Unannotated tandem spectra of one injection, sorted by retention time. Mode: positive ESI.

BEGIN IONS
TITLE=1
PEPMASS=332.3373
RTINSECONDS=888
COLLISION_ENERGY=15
58.0657 1
71.0730 1
91.0552 17
92.0582 1
121.8513 2
137.0106 1
232.9211 1
240.2723 48
241.2754 8
242.2784 1
305.7326 1
317.2110 1
325.2087 1
332.3368 100
END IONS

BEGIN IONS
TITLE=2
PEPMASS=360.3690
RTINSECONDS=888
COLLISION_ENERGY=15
58.0646 1
91.0549 13
92.0598 1
93.0598 1
97.9737 1
117.1215 1
133.0786 1
147.0904 1
156.1739 1
170.1902 1
196.8102 1
197.1015 1
197.1105 1
224.1052 1
227.7873 1
255.7207 1
268.2827 1
268.3051 42
268.8482 1
268.8626 1
268.9844 1
269.3061 9
272.9966 1
302.8476 1
305.2630 1
343.9748 1
344.3230 1
360.3686 100
END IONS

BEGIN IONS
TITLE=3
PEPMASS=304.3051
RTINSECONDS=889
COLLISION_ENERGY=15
58.0663 2
91.0556 48
92.0534 4
92.0580 2
97.1005 2
115.0508 2
134.0943 3
135.0932 4
149.0820 4
160.0872 8
162.1012 2
192.1136 3
202.1814 3
212.2084 6
212.2419 98
213.2443 37
222.9460 3
225.0551 3
245.1686 3
245.1916 4
289.0645 3
304.3033 100
304.3086 54
END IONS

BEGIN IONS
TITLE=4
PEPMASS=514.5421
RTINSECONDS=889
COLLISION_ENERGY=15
55.0355 4
91.0553 1
111.0450 1
160.8999 2
162.8977 2
163.8328 4
212.2407 1
226.2612 1
240.2721 21
241.2799 2
242.2817 1
278.7929 1
329.7919 1
336.4092 3
375.1053 1
390.3728 2
422.4779 41
422.6988 2
422.7762 1
423.0651 1
423.4812 9
424.4821 5
438.3390 2
444.3240 1
452.3845 2
504.5833 3
511.9568 3
514.5416 100
END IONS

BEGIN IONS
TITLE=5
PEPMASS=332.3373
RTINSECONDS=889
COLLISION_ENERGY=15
58.0650 1
91.0553 14
92.0609 1
130.9666 2
240.2727 47
241.2761 6
307.9890 1
332.3372 100
END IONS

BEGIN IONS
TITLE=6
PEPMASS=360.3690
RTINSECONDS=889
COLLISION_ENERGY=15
65.0398 3
65.9714 1
81.0803 1
91.0554 20
92.0581 1
109.0651 1
122.9524 1
125.1092 2
220.1735 1
230.1199 3
232.1166 1
256.2662 1
266.2813 1
268.3037 36
268.3100 10
268.9809 1
269.3042 2
269.3102 4
270.2433 1
270.3121 1
271.1232 1
272.2642 2
284.1966 1
304.0051 1
325.6606 1
326.9915 1
353.1389 2
360.3691 100
END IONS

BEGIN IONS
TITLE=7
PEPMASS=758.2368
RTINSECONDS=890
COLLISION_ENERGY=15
148.0660 9
207.0366 29
221.0854 9
222.0871 15
262.0739 9
267.0021 15
281.0563 100
282.0548 17
283.0522 20
299.0691 6
324.9937 8
326.9709 31
328.9709 7
337.7054 6
341.0226 60
342.0237 10
343.0273 12
355.0742 27
356.0732 12
356.1861 8
415.0454 10
429.0967 18
430.0947 15
431.0919 12
445.2667 7
503.1133 25
504.1053 7
758.2333 57
END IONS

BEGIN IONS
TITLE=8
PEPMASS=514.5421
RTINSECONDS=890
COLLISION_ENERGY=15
73.8962 33
73.9315 2
89.8906 4
91.0542 3
160.9054 1
212.2423 2
212.8540 2
226.2514 3
227.2603 2
240.2698 13
240.2747 4
241.2773 8
242.2740 3
254.1016 1
288.2778 2
348.1630 2
359.2137 3
361.1752 5
364.2654 2
382.7687 1
414.7382 5
422.4770 34
423.4859 19
424.4813 2
424.7396 1
444.1513 2
499.2483 2
514.5417 100
END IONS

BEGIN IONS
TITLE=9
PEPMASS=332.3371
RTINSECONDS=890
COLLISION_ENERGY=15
58.0656 1
91.0554 11
91.9374 1
92.0594 1
225.0365 1
240.2720 32
240.7845 1
240.8169 1
241.2768 5
293.3425 1
332.3372 100
END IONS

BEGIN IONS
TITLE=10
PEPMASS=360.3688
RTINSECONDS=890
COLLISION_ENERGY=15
58.0643 1
68.9214 2
91.0551 14
92.0595 3
146.0736 1
222.9518 1
255.1452 1
261.1625 2
268.3045 28
268.8153 1
269.3089 7
270.3134 2
270.8036 1
292.2766 1
297.7146 1
298.9145 1
299.2830 1
303.2891 1
324.9883 2
328.9680 1
330.9740 1
345.7011 4
346.7132 1
351.4337 1
356.8710 1
360.3682 100
END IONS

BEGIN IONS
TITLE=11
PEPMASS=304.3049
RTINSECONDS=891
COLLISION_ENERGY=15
58.0652 3
65.0772 2
91.0547 37
134.0633 3
193.0358 3
212.2391 67
213.2435 10
214.2507 3
215.8524 2
219.0490 1
222.9387 5
252.1362 2
265.0208 2
266.0279 2
267.0250 1
289.7608 3
304.3037 100
END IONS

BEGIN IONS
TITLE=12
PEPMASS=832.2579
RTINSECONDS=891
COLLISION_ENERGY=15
73.0480 9
105.0724 6
147.0685 19
207.0338 28
208.0374 6
221.0877 42
267.0033 30
280.8373 10
281.0571 76
282.0540 11
284.0568 6
326.9750 9
341.0242 48
355.0749 100
356.0756 44
357.0728 12
358.0722 9
371.1101 6
400.9915 7
415.0461 9
429.0909 8
429.0981 6
430.0977 7
437.7574 7
491.0551 6
577.1329 9
832.2491 15
832.2642 20
END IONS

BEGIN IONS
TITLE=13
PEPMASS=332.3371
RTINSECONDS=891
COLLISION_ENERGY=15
58.0642 1
91.0548 17
92.0582 1
176.8775 1
240.2720 49
240.2923 1
241.2755 9
242.2801 1
245.0276 2
332.3361 100
END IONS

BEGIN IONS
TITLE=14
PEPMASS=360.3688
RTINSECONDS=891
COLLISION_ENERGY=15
58.0640 2
91.0549 11
92.0562 1
92.0599 1
145.0216 1
160.9036 1
193.1741 1
222.1855 1
256.2629 2
268.3045 42
269.3096 6
270.2393 1
326.0002 1
326.6949 1
338.9633 1
342.0233 1
343.2665 1
360.3691 100
END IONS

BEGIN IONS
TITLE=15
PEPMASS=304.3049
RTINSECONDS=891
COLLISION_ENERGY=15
54.0811 1
58.0657 1
65.0384 2
91.0551 25
91.1269 1
92.0583 5
171.1210 2
178.0807 4
178.9714 2
188.1445 2
205.0214 2
212.2405 48
243.1119 2
244.1752 3
304.3051 100
END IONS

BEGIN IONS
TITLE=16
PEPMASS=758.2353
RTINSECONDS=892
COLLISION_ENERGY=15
73.0475 10
147.0673 28
150.0697 9
207.0381 9
221.0871 12
222.0910 6
268.0007 6
281.0553 100
282.0577 29
295.1120 7
325.9933 7
326.9733 9
327.9693 13
341.0230 70
342.0244 14
343.0229 15
355.0775 20
356.0790 9
357.0717 13
415.0457 32
417.0398 12
429.0944 29
430.0976 19
503.1182 21
504.1030 5
505.1122 6
506.8089 6
758.2311 11
END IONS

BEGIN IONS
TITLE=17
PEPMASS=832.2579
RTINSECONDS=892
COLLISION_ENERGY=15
73.0468 13
149.0659 10
207.0345 7
216.1554 33
221.0869 30
222.0845 6
257.2328 5
267.0043 24
268.0039 9
281.0537 21
281.0617 29
281.0865 5
282.0577 40
283.0550 9
326.9731 11
327.9709 7
341.0221 24
342.0249 34
355.0755 100
356.0756 36
357.0758 14
400.9859 8
415.0417 9
425.8494 9
429.0938 22
503.1172 12
698.6850 8
832.2557 32
END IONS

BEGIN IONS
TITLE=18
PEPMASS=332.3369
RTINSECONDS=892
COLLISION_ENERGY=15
91.0553 19
92.0565 1
148.0758 1
232.9403 1
240.2720 48
241.2755 6
241.8192 1
242.2779 1
242.2855 1
309.2868 1
321.3388 1
332.3370 100
END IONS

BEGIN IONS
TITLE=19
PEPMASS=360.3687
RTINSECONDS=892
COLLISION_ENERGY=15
58.0665 1
60.0534 1
65.0386 2
91.0550 11
120.0470 1
138.9823 1
144.9321 1
195.0999 1
196.2211 1
209.2597 1
218.8618 1
228.0221 1
238.2536 1
239.0166 1
252.2334 1
268.2258 1
268.2340 1
268.3040 44
269.3057 8
270.2479 1
270.3106 1
278.9286 1
290.0839 1
297.9253 1
304.2664 1
317.8749 2
322.7409 1
360.3695 100
END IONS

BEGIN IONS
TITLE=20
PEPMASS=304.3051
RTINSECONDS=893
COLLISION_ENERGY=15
69.0500 4
91.0553 31
92.0559 3
101.8608 1
109.1033 2
117.0550 2
193.8477 3
202.0822 2
212.2408 54
213.2443 16
214.2530 2
216.8423 3
250.9727 2
262.1164 1
267.0010 1
277.1245 1
277.2704 1
288.7005 1
294.0317 3
304.3060 100
END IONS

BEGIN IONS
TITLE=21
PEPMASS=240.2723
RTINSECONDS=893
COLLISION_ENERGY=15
68.0627 20
105.8900 4
186.0668 26
198.0693 5
240.2713 100
END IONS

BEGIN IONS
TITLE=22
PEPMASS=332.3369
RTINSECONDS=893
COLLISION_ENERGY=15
58.0644 1
91.0551 17
92.0578 2
92.1285 2
240.2726 39
241.2757 6
332.3373 100
END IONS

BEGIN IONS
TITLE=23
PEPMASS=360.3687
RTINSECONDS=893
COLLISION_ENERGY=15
58.0640 1
75.9260 1
91.0552 16
92.0596 2
151.1116 1
160.8999 1
165.0769 1
238.8646 1
248.0144 1
249.9206 1
266.9835 1
268.3034 43
269.3090 7
270.2472 2
270.3088 1
303.0284 1
316.1277 1
324.0679 1
336.6697 2
341.8367 1
343.1893 2
360.3692 100
END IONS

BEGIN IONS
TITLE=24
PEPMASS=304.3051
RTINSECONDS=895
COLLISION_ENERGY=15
58.0090 4
91.0553 47
93.0598 3
159.0803 4
212.2399 90
213.2436 29
229.1386 4
235.8324 2
249.9953 3
300.9413 2
304.3036 100
END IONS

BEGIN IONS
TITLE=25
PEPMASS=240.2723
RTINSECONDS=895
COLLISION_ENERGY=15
97.0770 7
124.1107 13
158.0720 5
205.1008 10
223.1464 8
240.2717 100
END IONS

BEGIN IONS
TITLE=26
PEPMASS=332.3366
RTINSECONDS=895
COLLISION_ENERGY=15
58.0667 1
65.0381 1
91.0554 16
92.0596 1
176.1040 1
186.0756 1
201.0561 1
240.2724 43
240.8208 1
241.2757 9
242.2808 1
243.2864 1
310.0805 1
317.8351 1
332.3368 100
END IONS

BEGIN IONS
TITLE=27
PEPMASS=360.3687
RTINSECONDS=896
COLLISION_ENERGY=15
57.9469 2
58.0659 1
91.0549 16
92.0573 1
95.0855 1
115.0548 1
121.1021 1
167.0762 1
178.0649 3
212.1101 1
225.1892 1
232.0401 1
248.1201 1
258.2573 1
268.3040 26
268.7980 1
269.3073 11
270.3121 1
271.0278 1
272.2622 1
274.1717 1
281.1230 1
329.7012 1
330.8164 1
331.3394 1
333.6568 1
346.9819 1
360.3695 100
END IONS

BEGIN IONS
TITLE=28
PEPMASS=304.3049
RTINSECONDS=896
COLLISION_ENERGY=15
73.9770 2
91.0550 15
92.0578 7
159.0837 4
182.8548 11
212.2408 57
213.2403 7
248.9935 3
250.9753 2
251.7760 1
262.1141 2
267.0004 1
304.3050 100
END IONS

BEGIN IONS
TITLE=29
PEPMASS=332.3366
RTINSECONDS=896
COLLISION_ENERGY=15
58.0659 1
91.0549 17
92.0588 2
205.9299 9
240.2723 46
241.2747 8
242.2784 1
332.3371 100
END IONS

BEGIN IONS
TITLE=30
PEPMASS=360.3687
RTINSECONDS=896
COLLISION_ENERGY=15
65.0392 1
91.0551 21
230.1062 1
258.1830 2
268.3034 37
268.8021 1
269.3086 12
270.2370 1
270.3097 1
279.1404 1
286.0352 1
293.8724 1
314.9803 2
328.9690 1
347.3137 1
360.3687 100
END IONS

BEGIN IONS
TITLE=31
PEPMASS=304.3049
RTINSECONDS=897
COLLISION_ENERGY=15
58.0669 5
71.0721 3
91.0552 42
92.0597 2
107.0870 4
133.1021 2
147.1070 2
182.1928 10
205.0168 2
210.9990 3
212.2411 70
213.2428 9
214.2472 5
248.0961 2
250.9686 2
272.2087 2
279.1256 2
304.3042 100
END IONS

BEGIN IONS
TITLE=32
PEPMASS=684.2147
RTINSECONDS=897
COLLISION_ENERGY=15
73.0474 9
147.0679 14
149.0468 11
191.0033 8
207.0336 33
221.0907 36
225.0439 12
267.0029 23
281.0537 12
281.0602 9
281.2444 6
324.9860 6
324.9933 9
341.0247 100
342.0173 17
342.0260 21
343.0262 21
344.0264 6
355.0775 27
356.0744 5
365.0052 8
400.9923 11
429.0946 46
430.0981 10
562.9097 9
631.3362 7
684.2062 10
684.2156 22
END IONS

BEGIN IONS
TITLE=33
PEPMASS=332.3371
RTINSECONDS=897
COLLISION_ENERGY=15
58.0656 1
65.0394 1
91.0552 22
92.0589 1
160.1419 1
240.2721 48
241.2693 1
241.2775 6
242.2770 1
321.1578 1
332.3374 100
END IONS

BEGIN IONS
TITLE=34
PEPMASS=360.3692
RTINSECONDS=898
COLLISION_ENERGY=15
56.9348 2
91.0554 13
92.0605 2
97.0649 1
99.0213 5
135.8961 1
136.1162 1
147.0664 1
198.1969 1
219.8850 1
222.0964 2
245.1374 1
254.2896 1
268.3043 50
268.7873 1
269.3066 11
271.2474 1
271.7560 1
273.7295 1
284.9542 1
292.1417 1
332.3446 1
340.7365 1
341.0311 1
342.0168 2
344.2270 1
360.3683 100
END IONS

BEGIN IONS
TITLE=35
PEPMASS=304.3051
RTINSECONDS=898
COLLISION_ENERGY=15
58.0656 3
76.9655 12
77.0945 12
91.0555 32
135.1033 3
178.9661 2
212.2040 2
212.2167 3
212.2404 84
213.2436 7
214.2497 2
224.0888 2
249.9905 2
267.0037 2
304.3048 100
END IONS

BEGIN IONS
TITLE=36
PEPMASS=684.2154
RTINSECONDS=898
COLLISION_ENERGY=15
73.0459 8
73.0491 7
147.0697 19
148.0674 9
207.0360 46
208.0341 7
221.0876 29
267.0057 19
281.0556 14
324.9904 19
326.2921 9
328.9658 9
340.1718 8
341.0243 100
342.0243 24
343.0224 13
355.0760 51
356.0792 9
400.9904 9
402.9872 14
425.4101 7
429.0884 13
429.1008 43
430.0968 37
431.0965 21
477.0164 7
490.0659 7
684.2213 51
END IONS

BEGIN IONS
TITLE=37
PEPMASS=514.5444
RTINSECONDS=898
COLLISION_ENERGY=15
83.0144 6
146.9312 2
163.0898 1
177.1139 1
188.0815 1
226.2549 2
227.2600 1
228.2665 2
240.2745 21
241.2722 2
246.1000 2
320.1150 1
325.3257 2
327.1186 2
358.3506 2
391.9069 2
409.6806 1
422.4803 28
422.4955 4
423.4753 7
423.4850 6
423.6978 1
442.9813 2
454.2007 2
488.9583 1
489.3251 1
493.2062 2
514.5436 100
END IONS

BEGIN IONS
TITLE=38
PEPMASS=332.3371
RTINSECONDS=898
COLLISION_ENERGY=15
91.0554 13
92.0578 2
240.2725 44
241.2763 8
332.3374 100
END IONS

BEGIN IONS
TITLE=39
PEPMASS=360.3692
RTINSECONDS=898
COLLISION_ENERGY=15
90.8760 1
91.0549 11
92.0595 1
92.0807 4
96.0930 2
98.0008 1
98.1207 9
182.0725 1
185.2194 1
210.1950 1
214.1408 1
229.1392 1
229.1669 1
234.1923 1
252.1916 1
268.3051 46
268.9020 1
269.0596 1
269.3036 1
269.3106 7
270.2800 1
270.3015 1
270.3147 2
287.1948 1
304.0599 1
322.9705 2
344.9044 1
360.3686 100
END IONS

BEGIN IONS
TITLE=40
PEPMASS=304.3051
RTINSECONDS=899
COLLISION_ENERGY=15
58.0672 3
83.0853 2
91.0549 41
105.0723 8
165.1133 2
170.0391 4
198.0446 3
212.1594 3
212.2400 75
213.2403 7
213.2484 5
221.0044 3
248.1684 2
250.1419 2
304.3050 100
END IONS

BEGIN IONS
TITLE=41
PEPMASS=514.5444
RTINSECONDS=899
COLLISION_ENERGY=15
58.0656 2
207.0353 2
210.8540 2
213.1118 4
214.8452 3
225.1140 2
226.2567 2
240.2720 15
241.2610 2
241.2752 4
269.3035 1
362.7081 1
366.4099 2
393.7956 2
401.9025 2
421.9439 2
422.4706 11
422.4809 34
423.4880 8
424.4772 2
432.2740 3
438.2104 1
441.4192 2
442.3152 1
468.8602 2
474.4778 2
510.5303 2
514.5436 100
END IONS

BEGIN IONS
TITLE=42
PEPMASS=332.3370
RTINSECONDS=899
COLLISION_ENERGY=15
58.0657 1
91.0551 23
92.0562 1
92.0605 1
142.1633 1
240.2438 1
240.2727 49
241.2760 10
242.2805 1
254.8414 1
276.7779 1
277.9511 1
332.3371 100
END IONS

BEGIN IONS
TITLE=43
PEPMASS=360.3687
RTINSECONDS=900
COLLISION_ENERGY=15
58.0662 1
91.0547 12
97.0656 1
120.0912 1
137.1075 1
167.0747 1
182.9937 1
199.9961 1
268.3035 33
268.7537 1
269.3038 3
269.3141 1
270.3051 1
272.1516 1
287.1715 1
307.1906 1
314.9924 1
318.1319 1
319.1706 1
327.9723 1
329.1330 1
332.2125 1
339.2010 2
340.8556 1
344.2575 1
351.3968 1
358.7265 1
360.3692 100
END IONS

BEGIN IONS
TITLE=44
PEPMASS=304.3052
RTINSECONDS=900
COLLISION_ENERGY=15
59.0692 1
70.9868 2
77.0380 2
91.0557 38
92.0590 3
177.0556 100
177.0916 1
177.1103 5
177.1475 2
205.1798 2
210.0350 3
212.2393 39
213.2448 15
230.2527 3
240.8821 2
250.9686 3
251.9893 1
256.2660 2
266.2780 2
270.1856 3
287.0913 3
304.3040 99
END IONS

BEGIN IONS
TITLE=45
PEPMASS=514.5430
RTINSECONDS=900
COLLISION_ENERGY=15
91.0549 6
154.1981 13
240.2734 17
241.2736 1
241.2818 2
247.0469 1
268.3010 1
274.2849 1
296.3353 1
344.1259 2
347.8434 4
353.6572 1
358.3506 1
396.3195 1
397.7787 3
411.1980 2
420.3653 1
421.4277 2
422.4786 44
423.4798 18
424.4797 3
424.4983 3
455.4623 1
479.4402 1
488.4173 5
499.4051 1
510.3065 1
514.5435 100
END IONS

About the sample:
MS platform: Waters SYNAPT G2-S
